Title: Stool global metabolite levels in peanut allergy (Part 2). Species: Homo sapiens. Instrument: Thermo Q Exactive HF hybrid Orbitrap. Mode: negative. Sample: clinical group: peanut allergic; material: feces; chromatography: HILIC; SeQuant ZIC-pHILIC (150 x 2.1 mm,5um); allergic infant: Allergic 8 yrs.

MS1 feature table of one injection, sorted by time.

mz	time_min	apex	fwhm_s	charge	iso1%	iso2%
195.811	10.20	1.6e5	9	-	-	-
287.077	10.20	1.5e5	17	-	-	-
199.805	10.20	1.0e5	9	-	-	-
136.891	10.20	8.2e4	12	-	-	-
287.034	10.20	4.3e4	12	-	-	-
216.087	10.23	1.8e5	22	1	11	-
226.035	10.23	1.0e5	12	-	-	-
191.038	10.23	9.2e4	15	-	-	-
275.077	10.23	7.3e4	29	-	-	-
187.097	10.23	6.9e4	23	-	-	-
116.034	10.23	5.6e4	14	-	-	-
96.986	10.23	5.5e4	17	-	-	-
279.072	10.23	5.5e4	40	-	-	-
273.109	10.23	4.8e4	31	-	-	-
198.088	10.25	1.0e5	16	-	-	-
167.013	10.25	9.6e4	37	-	-	-
375.202	10.25	6.5e4	15	-	-	-
473.162	10.25	6.4e4	8	-	-	-
216.033	10.25	6.3e4	18	-	-	-
259.094	10.25	5.6e4	20	-	-	-
317.136	10.25	5.0e4	17	-	-	-
131.071	10.25	4.4e4	21	-	-	-
163.040	10.27	2.1e5	18	2	24	-
123.901	10.27	1.1e5	29	-	-	-
242.067	10.27	1.0e5	21	-	-	-
357.155	10.27	8.4e4	16	-	-	-
171.066	10.27	7.3e4	24	-	-	-
212.056	10.27	7.1e4	30	-	-	-
218.103	10.27	6.3e4	24	-	-	-
258.110	10.30	1.6e5	18	1	12	-
121.029	10.30	1.3e5	16	-	-	-
143.107	10.30	1.3e5	100	-	-	-
196.061	10.30	8.0e4	13	-	-	-
245.043	10.30	6.1e4	16	-	-	-
258.060	10.30	5.0e4	15	-	-	-
252.055	10.32	1.5e5	13	-	-	-
122.072	10.32	1.1e5	12	-	-	-
108.044	10.32	9.8e4	6	-	-	-
113.023	10.32	4.3e4	28	-	-	-
255.050	10.32	4.2e4	7	-	-	-
